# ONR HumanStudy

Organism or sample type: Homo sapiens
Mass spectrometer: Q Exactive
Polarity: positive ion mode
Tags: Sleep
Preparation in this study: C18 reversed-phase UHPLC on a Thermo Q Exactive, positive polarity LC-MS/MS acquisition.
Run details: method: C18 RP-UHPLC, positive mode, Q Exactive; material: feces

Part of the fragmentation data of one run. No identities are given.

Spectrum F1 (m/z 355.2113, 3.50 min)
81.070=40%
83.086=62%
93.070=40%
95.085=43%
97.101=38%
99.044=47%
107.085=48%
109.065=43%
111.080=53%
125.096=83%
137.060=66%
139.076=49%
167.070=39%
189.115=45%
203.070=45%
321.169=41%
327.122=80%
355.216=100%

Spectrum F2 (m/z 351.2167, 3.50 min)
81.070=13%
93.070=14%
95.085=13%
99.044=24%
99.080=13%
107.085=17%
109.065=13%
111.081=12%
123.080=15%
125.096=16%
149.096=16%
165.091=14%
167.107=12%
183.102=23%
209.117=24%
293.174=32%
333.205=17%
351.220=100%

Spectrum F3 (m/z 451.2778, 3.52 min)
85.065=8%
93.070=7%
97.101=7%
99.044=14%
107.085=11%
109.065=11%
123.080=9%
125.096=16%
149.096=7%
153.091=8%
165.090=8%
173.119=8%
183.102=8%
251.125=12%
335.182=14%
393.226=15%
417.248=9%
451.272=100%

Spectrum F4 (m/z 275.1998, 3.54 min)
67.054=26%
69.070=25%
79.054=24%
81.070=46%
91.054=38%
93.070=37%
95.085=40%
105.070=72%
107.085=45%
109.101=23%
119.086=79%
121.101=27%
131.086=33%
133.101=100%
145.101=42%
147.117=56%
159.117=24%
161.133=23%

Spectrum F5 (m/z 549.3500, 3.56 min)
59.050=4%
99.044=6%
104.108=6%
107.087=4%
109.065=4%
123.082=5%
125.096=6%
137.062=5%
167.070=6%
184.076=6%
299.174=36%
300.150=5%
300.182=100%
301.186=23%
424.260=9%
425.268=13%
426.273=7%
549.356=29%

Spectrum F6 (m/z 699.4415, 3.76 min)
95.050=7%
137.060=10%
163.077=5%
177.055=11%
229.078=7%
269.106=14%
287.120=5%
333.178=7%
351.184=12%
369.152=5%
369.194=100%
370.198=23%
387.205=34%
388.216=7%
699.445=5%

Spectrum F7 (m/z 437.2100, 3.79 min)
83.086=47%
93.071=51%
95.049=57%
95.085=70%
99.044=65%
99.081=50%
107.086=75%
109.065=64%
109.102=53%
123.081=73%
125.060=49%
125.096=100%
127.077=51%
133.103=48%
135.081=51%
149.098=46%
153.093=49%
165.091=47%

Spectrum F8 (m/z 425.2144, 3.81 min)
59.050=100%
71.049=44%
81.071=50%
83.049=56%
93.071=56%
95.049=61%
95.085=55%
97.065=44%
99.044=93%
107.086=54%
109.065=65%
119.087=41%
123.082=54%
125.096=78%
127.076=42%
135.080=44%
149.096=48%
181.085=53%

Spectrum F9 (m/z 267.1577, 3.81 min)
67.055=16%
81.070=21%
85.065=15%
93.071=18%
95.050=15%
95.086=22%
99.044=28%
99.080=14%
107.086=24%
109.065=19%
111.081=16%
119.086=15%
121.101=18%
123.080=21%
125.096=24%
209.118=32%
249.148=21%
267.156=100%

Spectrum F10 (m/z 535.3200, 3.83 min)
59.050=71%
71.049=57%
83.049=55%
93.070=58%
95.049=52%
99.044=75%
107.086=68%
109.065=65%
121.102=50%
123.081=72%
125.098=100%
137.060=74%
143.107=53%
149.096=50%
227.131=58%
251.129=47%
355.118=50%
419.247=64%

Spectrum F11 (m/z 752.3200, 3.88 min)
137.060=51%
138.063=5%
145.028=32%
151.076=15%
161.060=10%
163.075=14%
175.075=7%
177.055=100%
178.058=10%
187.078=5%
189.091=5%
287.127=7%
351.159=10%
369.176=4%

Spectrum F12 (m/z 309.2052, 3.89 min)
71.086=56%
81.070=68%
93.070=62%
95.049=49%
95.085=83%
99.044=83%
99.080=71%
107.085=71%
109.065=53%
109.101=60%
119.086=50%
121.101=50%
123.080=95%
125.096=62%
135.080=52%
149.096=48%
291.199=100%
309.209=67%

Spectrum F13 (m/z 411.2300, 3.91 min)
59.050=44%
71.049=62%
81.070=48%
83.049=51%
93.070=52%
95.049=48%
95.085=54%
99.044=90%
107.086=88%
109.065=53%
109.101=50%
121.101=49%
123.081=69%
125.096=100%
127.112=72%
133.103=45%
143.109=46%
149.096=52%

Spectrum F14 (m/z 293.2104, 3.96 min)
71.049=44%
81.070=49%
93.070=56%
95.049=100%
95.086=68%
99.044=55%
107.085=64%
121.101=38%
123.080=61%
125.060=41%
125.096=39%
127.112=49%
147.117=46%
149.096=48%
151.112=43%
163.112=59%
209.117=68%
275.204=45%

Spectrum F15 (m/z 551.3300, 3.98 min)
59.050=33%
83.049=32%
93.071=30%
95.050=38%
95.086=27%
99.045=31%
107.086=49%
109.065=35%
111.082=26%
123.044=29%
123.082=26%
125.096=60%
151.077=30%
165.093=28%
191.109=29%
290.210=44%
335.182=40%
551.328=100%

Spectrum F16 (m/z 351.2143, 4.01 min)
67.054=54%
81.070=74%
85.065=58%
93.070=59%
95.085=100%
99.044=91%
107.086=76%
109.065=63%
109.101=60%
111.080=46%
119.086=46%
121.101=63%
123.081=72%
125.096=64%
135.082=44%
145.103=42%
251.125=59%
333.210=45%

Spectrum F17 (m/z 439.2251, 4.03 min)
81.070=15%
83.086=12%
93.070=12%
95.049=12%
95.085=20%
97.065=11%
99.044=18%
107.087=17%
109.066=15%
111.081=14%
121.101=11%
123.080=13%
125.096=19%
149.096=13%
163.111=13%
209.116=18%
227.127=12%
439.229=100%

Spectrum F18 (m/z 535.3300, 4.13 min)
59.050=22%
71.049=18%
81.070=20%
83.049=20%
95.049=21%
95.086=20%
97.065=17%
99.044=24%
107.085=29%
109.065=24%
109.101=19%
123.042=21%
123.080=21%
125.096=41%
137.060=20%
149.096=19%
155.109=17%
535.332=100%

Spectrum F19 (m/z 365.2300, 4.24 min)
71.086=59%
81.070=64%
93.070=66%
95.085=62%
99.044=66%
99.080=69%
107.085=64%
109.065=43%
109.102=49%
121.103=44%
123.043=100%
123.080=54%
125.096=46%
133.101=49%
151.114=61%
161.096=69%
177.127=91%
275.204=82%

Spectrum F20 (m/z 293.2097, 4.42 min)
81.070=59%
93.070=53%
95.049=100%
95.085=60%
99.044=40%
99.080=46%
107.085=78%
109.101=50%
119.085=45%
121.101=54%
123.080=51%
125.096=72%
149.096=60%
151.112=66%
163.112=50%
177.163=45%
223.132=40%
275.204=65%

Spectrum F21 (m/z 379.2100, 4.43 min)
71.086=17%
81.070=22%
93.070=27%
95.086=22%
99.044=23%
99.080=21%
107.085=31%
109.066=15%
109.101=17%
123.082=16%
125.098=29%
133.103=15%
135.082=16%
149.098=15%
153.092=16%
173.119=22%
209.117=34%
379.214=100%

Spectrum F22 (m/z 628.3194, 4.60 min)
59.050=59%
71.050=55%
93.070=41%
95.086=41%
99.044=63%
107.049=71%
107.087=58%
109.066=57%
111.080=42%
123.081=55%
125.096=100%
133.065=43%
133.102=42%
143.107=53%
149.060=45%
227.127=58%
557.266=57%
575.279=72%

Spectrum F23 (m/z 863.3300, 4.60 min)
81.034=4%
137.060=27%
145.028=36%
151.075=9%
163.077=4%
175.075=5%
177.054=100%
178.058=11%
189.092=7%
203.107=7%
285.116=5%

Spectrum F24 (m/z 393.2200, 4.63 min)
71.086=55%
81.070=71%
85.065=49%
93.070=55%
95.085=83%
97.065=59%
99.045=94%
107.087=67%
109.065=57%
121.103=48%
123.082=63%
125.096=94%
133.103=48%
137.098=48%
149.023=100%
149.097=60%
150.027=63%
205.122=49%

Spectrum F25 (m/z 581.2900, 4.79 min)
81.071=53%
93.070=59%
95.049=61%
95.085=68%
97.102=53%
99.044=99%
99.081=47%
107.085=83%
109.065=63%
109.102=57%
119.087=53%
121.103=51%
123.042=83%
123.082=55%
125.098=100%
135.080=65%
149.098=54%
153.091=60%

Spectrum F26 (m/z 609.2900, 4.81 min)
59.050=48%
71.049=42%
81.070=70%
93.070=56%
95.085=64%
97.101=42%
99.044=55%
107.049=70%
107.085=66%
109.101=46%
121.102=41%
123.043=54%
123.080=49%
125.096=100%
133.066=42%
165.093=41%
227.127=58%
295.131=43%

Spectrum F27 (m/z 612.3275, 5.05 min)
81.070=45%
89.060=49%
93.070=55%
95.085=49%
99.044=51%
107.049=65%
107.085=58%
109.101=44%
123.044=60%
125.096=83%
133.065=44%
149.059=49%
187.112=72%
227.127=58%
279.137=63%
409.218=40%
559.283=100%
560.285=42%

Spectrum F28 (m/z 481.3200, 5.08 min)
71.086=19%
81.070=33%
93.070=27%
95.085=39%
97.101=19%
99.044=22%
99.080=22%
107.085=30%
109.065=26%
109.101=26%
123.080=23%
125.096=32%
133.101=24%
137.096=20%
149.096=19%
151.112=23%
165.091=19%
481.317=100%

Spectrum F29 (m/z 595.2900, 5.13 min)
81.070=93%
85.065=47%
93.070=69%
95.085=86%
99.044=72%
107.049=45%
107.085=69%
109.065=46%
109.101=63%
119.085=48%
121.101=54%
123.080=50%
125.098=100%
133.065=46%
133.101=60%
149.096=42%
187.112=45%
559.283=51%

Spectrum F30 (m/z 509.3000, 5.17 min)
71.049=55%
71.086=47%
81.070=92%
93.071=72%
95.085=100%
97.065=52%
99.045=60%
99.080=49%
107.085=89%
109.065=63%
109.101=81%
119.085=50%
121.101=51%
123.080=55%
125.096=98%
127.112=53%
133.101=51%
149.096=48%

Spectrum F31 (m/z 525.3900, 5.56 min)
57.070=64%
69.070=46%
71.086=52%
81.070=100%
89.060=94%
93.070=53%
95.085=92%
99.044=78%
107.085=71%
109.101=81%
121.101=63%
133.086=63%
133.101=47%
135.117=49%
149.098=46%
183.138=95%
209.117=69%
279.231=100%

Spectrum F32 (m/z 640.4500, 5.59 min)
59.050=100%
71.086=52%
73.029=84%
81.070=93%
89.060=92%
93.070=72%
95.085=91%
99.044=71%
102.067=68%
107.085=82%
109.101=68%
124.080=54%
125.096=69%
133.086=64%
133.101=56%
149.096=54%
167.106=52%
183.102=57%

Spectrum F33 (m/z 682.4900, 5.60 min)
59.050=67%
81.070=80%
89.060=100%
93.070=60%
95.049=51%
95.085=93%
99.045=63%
107.085=80%
109.065=50%
109.101=70%
111.080=59%
121.102=53%
125.096=72%
133.101=53%
149.096=50%
153.091=52%
167.107=55%
183.102=52%

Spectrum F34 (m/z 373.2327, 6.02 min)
57.071=4%
90.977=100%
150.093=19%
158.966=6%
327.226=88%
328.235=19%
373.236=25%

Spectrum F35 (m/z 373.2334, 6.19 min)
90.976=100%
327.226=90%
328.235=20%
373.237=24%

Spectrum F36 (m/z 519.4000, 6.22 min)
80.948=5%
90.977=5%
235.130=100%
236.138=14%
315.194=10%
519.405=38%

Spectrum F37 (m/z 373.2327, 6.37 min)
90.977=100%
327.226=93%
328.230=19%
373.234=17%

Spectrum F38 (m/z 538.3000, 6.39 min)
282.283=6%
441.216=13%
497.279=100%
498.282=34%

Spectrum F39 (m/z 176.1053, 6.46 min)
82.053=36%
88.022=27%
94.053=19%
95.061=21%
107.967=23%
108.069=4%
109.041=5%
119.050=6%
134.071=57%
135.004=4%
135.079=100%
136.084=13%
176.108=57%

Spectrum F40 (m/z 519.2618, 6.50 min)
70.904=2%
80.948=4%
89.060=2%
90.977=4%
91.927=3%
158.966=2%
226.956=2%
232.811=2%
284.014=2%
315.195=12%
321.929=2%
363.176=2%
381.254=2%
419.238=2%
423.043=2%
480.718=2%
481.656=2%
519.261=100%

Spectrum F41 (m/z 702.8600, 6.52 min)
59.050=5%
90.977=78%
158.964=72%
226.931=7%
226.951=100%
294.942=16%
362.929=6%
467.166=5%
593.315=4%

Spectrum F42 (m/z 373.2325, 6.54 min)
90.977=100%
327.226=97%
328.230=26%
373.237=21%

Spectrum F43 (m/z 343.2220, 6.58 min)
63.916=2%
86.945=2%
89.060=5%
90.977=17%
91.926=4%
107.967=18%
114.846=3%
133.087=5%
163.077=3%
299.200=14%
343.222=100%

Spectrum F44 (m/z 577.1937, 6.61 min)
73.029=6%
90.976=72%
213.995=6%
327.226=94%
328.233=13%
373.232=100%
374.242=34%
406.165=6%

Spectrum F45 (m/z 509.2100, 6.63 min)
90.976=85%
133.087=5%
327.226=100%
328.235=24%
373.232=83%
374.242=27%
469.385=17%

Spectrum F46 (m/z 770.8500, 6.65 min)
90.976=74%
91.926=5%
158.964=79%
184.076=8%
226.951=100%
257.934=5%
294.943=17%
362.930=8%
409.848=5%
614.303=5%

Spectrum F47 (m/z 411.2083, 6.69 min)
58.947=5%
69.045=12%
90.977=30%
107.968=25%
116.981=5%
203.776=5%
293.196=5%
299.167=6%
299.199=21%
325.214=12%
343.221=100%
344.230=11%
345.205=11%

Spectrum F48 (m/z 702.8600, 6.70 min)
90.976=80%
158.964=74%
226.931=5%
226.951=100%
294.942=13%

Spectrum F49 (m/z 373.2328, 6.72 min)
90.977=100%
327.226=95%
328.229=30%
373.236=29%

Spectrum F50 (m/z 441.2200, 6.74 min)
59.061=9%
90.977=100%
158.966=5%
327.226=83%
328.235=18%
373.233=78%
374.243=17%

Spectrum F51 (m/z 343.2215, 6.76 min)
89.060=8%
90.977=20%
107.968=15%
299.200=18%
343.222=100%

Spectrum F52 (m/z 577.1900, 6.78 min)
90.976=58%
164.921=9%
170.098=6%
315.198=5%
327.226=85%
328.234=18%
344.698=5%
373.232=100%
374.242=23%

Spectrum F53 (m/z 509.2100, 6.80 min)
73.029=5%
89.060=5%
90.977=88%
91.924=5%
158.966=5%
327.226=100%
328.229=28%
373.232=77%
374.242=18%

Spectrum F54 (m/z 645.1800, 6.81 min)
51.065=4%
56.994=4%
85.102=5%
90.976=79%
114.074=7%
164.922=22%
306.742=6%
327.232=68%
328.236=24%
340.750=6%
373.231=100%
374.240=36%
441.226=8%

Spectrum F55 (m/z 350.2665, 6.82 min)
57.071=5%
90.977=9%
91.923=5%
91.928=6%
103.013=4%
147.004=6%
205.160=4%
283.091=10%
304.260=100%
305.268=21%
311.128=17%
350.266=95%

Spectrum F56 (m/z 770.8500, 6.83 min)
90.976=75%
158.964=84%
184.074=8%
226.951=100%
294.942=14%
362.932=11%

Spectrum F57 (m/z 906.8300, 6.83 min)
51.023=5%
55.918=6%
57.065=6%
64.962=5%
84.103=5%
88.090=6%
90.977=77%
114.081=6%
158.966=61%
226.951=100%
247.996=7%
249.762=6%
294.941=10%
362.930=12%
645.610=7%

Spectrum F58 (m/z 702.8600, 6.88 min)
90.976=78%
158.964=72%
226.951=100%
294.938=17%
362.933=9%

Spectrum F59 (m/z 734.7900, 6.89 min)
90.976=88%
158.964=100%
195.791=6%
204.031=7%
209.995=7%
226.951=89%
227.958=7%

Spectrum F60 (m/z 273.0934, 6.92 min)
62.982=1%
86.061=1%
89.862=1%
90.977=1%
92.061=1%
150.102=7%
203.145=1%
232.158=2%
233.079=4%
273.093=100%

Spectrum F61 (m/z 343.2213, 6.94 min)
67.958=3%
89.060=6%
90.977=17%
91.926=5%
105.034=4%
107.968=17%
113.016=3%
130.014=3%
130.919=3%
163.076=7%
194.115=3%
299.194=24%
343.221=100%

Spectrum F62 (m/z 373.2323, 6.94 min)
90.977=100%
327.226=97%
328.229=28%

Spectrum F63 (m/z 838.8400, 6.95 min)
73.029=7%
90.977=58%
158.964=62%
226.951=100%
294.943=5%
362.931=13%

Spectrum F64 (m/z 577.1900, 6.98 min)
90.978=70%
157.095=4%
158.966=8%
327.226=86%
328.236=26%
373.232=100%
374.243=32%
376.372=5%

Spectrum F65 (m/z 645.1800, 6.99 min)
87.993=5%
90.977=67%
91.924=7%
98.026=5%
188.109=6%
226.954=9%
327.226=96%
328.233=20%
373.232=100%
374.241=24%
529.381=6%

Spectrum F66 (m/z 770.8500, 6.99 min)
90.976=56%
158.964=62%
184.076=8%
226.951=100%
294.943=12%
362.932=8%

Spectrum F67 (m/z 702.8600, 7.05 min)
90.977=83%
158.964=73%
226.931=5%
226.951=100%
294.938=11%
362.932=8%

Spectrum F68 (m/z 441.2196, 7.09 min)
59.061=8%
90.977=100%
158.965=7%
170.966=6%
175.060=4%
239.819=4%
327.225=99%
328.230=28%
373.232=85%
374.236=25%

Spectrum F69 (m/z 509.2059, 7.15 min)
57.071=4%
71.086=4%
89.060=5%
90.977=95%
158.965=4%
327.226=100%
328.235=22%
373.232=79%
374.243=19%
375.244=4%
458.430=4%
499.974=5%

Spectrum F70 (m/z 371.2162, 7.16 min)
90.976=97%
325.216=17%
327.226=100%

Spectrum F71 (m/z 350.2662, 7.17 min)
57.071=5%
90.977=5%
147.004=6%
177.062=6%
283.092=8%
304.260=100%
305.268=26%
311.128=25%
311.164=5%
311.201=7%
350.266=94%

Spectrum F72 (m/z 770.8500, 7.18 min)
90.976=77%
158.964=73%
184.076=9%
226.931=5%
226.951=100%
294.938=15%
362.927=13%

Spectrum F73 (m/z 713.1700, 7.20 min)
90.976=69%
315.229=8%
327.232=77%
328.232=10%
373.231=100%
374.241=30%
478.815=8%

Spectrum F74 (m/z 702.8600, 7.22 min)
90.976=76%
158.964=79%
226.951=100%
294.943=14%
362.933=8%
